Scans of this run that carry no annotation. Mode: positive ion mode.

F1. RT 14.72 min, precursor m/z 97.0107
86.008 / 115
87.006 / 999
94.005 / 155
95.013 / 171

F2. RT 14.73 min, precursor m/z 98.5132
77.999 / 81
80.063 / 23
86.009 / 55
87.006 / 999
87.117 / 18
88.006 / 152
90.947 / 56
95.014 / 66
95.949 / 24
96.010 / 552
97.010 / 403

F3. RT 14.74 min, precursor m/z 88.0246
75.936 / 53
77.002 / 155
78.001 / 762
86.009 / 999

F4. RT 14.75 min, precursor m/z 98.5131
78.002 / 117
81.102 / 23
86.010 / 74
87.005 / 999
88.009 / 34
90.948 / 82
95.012 / 30
96.010 / 731
96.088 / 17
97.010 / 140

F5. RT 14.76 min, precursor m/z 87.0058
78.000 / 293
79.941 / 217
84.019 / 358
87.005 / 999

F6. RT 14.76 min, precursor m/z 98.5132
78.001 / 74
82.998 / 11
86.007 / 65
86.912 / 11
87.006 / 999
88.008 / 25
89.963 / 12
90.948 / 93
92.002 / 12
95.012 / 41
96.010 / 651
97.010 / 77

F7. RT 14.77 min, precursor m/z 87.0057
75.012 / 137
77.004 / 203
78.002 / 143
80.016 / 187
87.004 / 999

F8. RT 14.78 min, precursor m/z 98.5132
77.970 / 13
78.000 / 78
82.997 / 43
86.009 / 75
87.006 / 999
87.106 / 10
88.006 / 25
88.951 / 13
90.008 / 28
90.949 / 68
91.029 / 10
95.014 / 69
95.988 / 24
96.010 / 799
97.013 / 64

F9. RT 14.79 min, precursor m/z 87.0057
76.005 / 221
77.003 / 243
84.015 / 193
85.007 / 236
87.006 / 999

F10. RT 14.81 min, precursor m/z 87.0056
77.001 / 75
78.001 / 167
82.002 / 190
82.980 / 75
84.014 / 150
87.007 / 999

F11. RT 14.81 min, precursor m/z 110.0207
78.001 / 124
82.997 / 19
86.008 / 88
87.006 / 999
88.006 / 26
90.008 / 10
90.949 / 26
95.013 / 39
96.010 / 553
97.010 / 24
98.015 / 90
99.014 / 372
99.949 / 34
104.016 / 13
105.015 / 74
106.015 / 26
107.018 / 15
108.019 / 33
110.020 / 32

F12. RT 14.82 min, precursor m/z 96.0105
85.006 / 186
86.007 / 999
87.005 / 850
93.022 / 276
94.013 / 946
96.013 / 693

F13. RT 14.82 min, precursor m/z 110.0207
78.000 / 114
86.008 / 64
87.006 / 999
88.007 / 17
90.009 / 13
90.949 / 24
95.014 / 42
96.011 / 604
97.012 / 42
98.015 / 117
99.014 / 367
99.948 / 36
100.013 / 16
105.015 / 54
106.017 / 18
107.021 / 13
108.019 / 38
110.020 / 31

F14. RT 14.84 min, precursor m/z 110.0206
78.002 / 98
83.000 / 21
86.008 / 60
87.006 / 999
88.006 / 27
89.009 / 12
90.009 / 12
90.949 / 17
95.013 / 68
96.011 / 658
97.011 / 55
98.015 / 130
99.014 / 386
99.949 / 52
100.013 / 15
104.017 / 11
105.016 / 88
106.015 / 15
108.019 / 40
110.021 / 47

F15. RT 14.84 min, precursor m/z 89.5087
78.001 / 80
82.999 / 10
86.008 / 158
87.006 / 999

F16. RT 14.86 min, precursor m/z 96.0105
77.004 / 297
82.000 / 297
82.982 / 234
82.999 / 198
86.009 / 999
87.006 / 252
93.019 / 216
94.016 / 306

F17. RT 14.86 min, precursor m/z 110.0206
78.001 / 104
82.998 / 21
86.007 / 36
87.006 / 999
88.006 / 24
90.949 / 22
95.013 / 46
96.011 / 643
97.011 / 42
98.016 / 94
99.014 / 325
99.948 / 40
100.014 / 17
105.016 / 90
106.017 / 27
107.017 / 11
108.019 / 49
110.020 / 32

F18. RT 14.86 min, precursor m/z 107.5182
77.004 / 87
84.016 / 141
85.951 / 75
86.009 / 921
86.067 / 64
86.092 / 42
87.005 / 353
93.023 / 434
94.014 / 113
95.012 / 999
95.054 / 49
96.014 / 92
97.954 / 61
99.977 / 33
104.020 / 160

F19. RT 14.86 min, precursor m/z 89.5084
77.003 / 17
78.001 / 94
82.997 / 24
86.008 / 94
87.006 / 999
88.006 / 17

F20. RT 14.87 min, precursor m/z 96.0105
75.012 / 180
86.009 / 999
94.013 / 223
96.009 / 156

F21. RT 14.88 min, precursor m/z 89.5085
77.004 / 18
78.000 / 97
86.008 / 111
87.006 / 999

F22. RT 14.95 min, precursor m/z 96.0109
77.005 / 23
78.000 / 90
82.984 / 12
82.998 / 13
86.008 / 55
86.939 / 15
87.006 / 999
88.955 / 11
89.956 / 14
90.950 / 44
93.021 / 14
93.960 / 12
94.012 / 18
96.012 / 501

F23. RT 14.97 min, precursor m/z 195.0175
89.941 / 31
90.952 / 53
97.970 / 43
98.956 / 33
100.971 / 36
105.046 / 72
107.048 / 51
111.986 / 83
116.964 / 79
119.960 / 33
135.044 / 93
146.973 / 111
148.990 / 146
149.008 / 97
150.966 / 87
150.993 / 65
152.989 / 46
154.975 / 83
155.974 / 202
164.983 / 999
165.990 / 56
167.023 / 52
168.981 / 60
169.984 / 33
170.014 / 36
170.974 / 89
171.990 / 32
173.958 / 40
173.984 / 436
174.918 / 33
174.983 / 34
179.920 / 46
192.956 / 35
192.978 / 189
193.113 / 33
195.019 / 42

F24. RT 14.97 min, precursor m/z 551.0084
115.965 / 131
133.971 / 145
151.983 / 160
166.943 / 68
175.983 / 68
187.003 / 80
325.918 / 75
333.719 / 87
335.165 / 91
404.006 / 87
453.949 / 91
471.184 / 70
476.311 / 94
485.390 / 98
495.013 / 82
495.090 / 94
500.274 / 101
501.993 / 80
502.101 / 73
513.349 / 70
526.503 / 80
526.992 / 999
527.492 / 263
534.745 / 84
537.001 / 160
537.459 / 73
537.499 / 131
538.014 / 89
538.496 / 692
538.939 / 77
539.006 / 164
539.510 / 87
540.482 / 75
541.004 / 75
541.519 / 82
545.945 / 134

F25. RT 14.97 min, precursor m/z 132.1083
74.937 / 100
86.098 / 999
87.103 / 169
89.940 / 93
90.950 / 705
92.902 / 69
93.023 / 80
94.943 / 83
96.012 / 118
97.011 / 100
98.016 / 159
98.958 / 66
98.980 / 111
100.943 / 83
101.944 / 111
106.019 / 311
107.951 / 62
108.910 / 86
109.020 / 114
109.943 / 76
110.018 / 124
112.027 / 107
113.965 / 470
114.984 / 93
115.967 / 62
115.983 / 118
117.959 / 69
118.968 / 152
120.980 / 76
122.966 / 104
125.006 / 76
125.954 / 73
126.972 / 76
128.955 / 66
129.956 / 83

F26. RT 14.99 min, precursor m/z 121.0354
75.026 / 137
78.926 / 178
84.048 / 164
88.029 / 287
89.963 / 376
90.948 / 301
94.013 / 445
97.011 / 520
98.989 / 164
99.948 / 862
100.949 / 219
103.958 / 123
105.068 / 253
108.016 / 417
108.959 / 178
109.943 / 171
112.981 / 89
113.962 / 999
114.982 / 116
115.944 / 130
115.963 / 424
117.049 / 315
117.958 / 178
118.962 / 144

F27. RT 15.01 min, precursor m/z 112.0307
78.001 / 101
79.002 / 13
81.938 / 30
82.998 / 21
87.006 / 999
88.006 / 127
89.003 / 24
90.950 / 260
93.022 / 22
94.005 / 10
95.964 / 12
96.011 / 424
96.123 / 19
97.011 / 278
98.007 / 41
99.015 / 89
99.949 / 279
100.946 / 62
101.948 / 22
104.046 / 11
105.016 / 70
106.015 / 77
107.014 / 20
108.958 / 36
109.946 / 45
110.018 / 21

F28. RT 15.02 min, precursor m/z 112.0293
78.000 / 82
87.005 / 999
87.090 / 11
88.006 / 70
89.004 / 27
90.948 / 132
93.020 / 19
96.010 / 387
97.010 / 161
97.972 / 14
98.004 / 53
99.014 / 108
99.948 / 109
100.943 / 39
106.015 / 67
107.012 / 12
108.958 / 21
112.028 / 64

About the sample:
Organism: Mus musculus
Acquired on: maXis
Preparation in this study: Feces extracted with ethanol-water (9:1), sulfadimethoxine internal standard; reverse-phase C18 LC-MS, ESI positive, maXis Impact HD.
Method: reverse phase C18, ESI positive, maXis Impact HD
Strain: FVB
Extract: ethanol-water (9:1)
Treatment: high-fat diet
Health: NASH driven HCC, TGFbrko
Time: 5 months
Antibiotics: none
Material: feces
Data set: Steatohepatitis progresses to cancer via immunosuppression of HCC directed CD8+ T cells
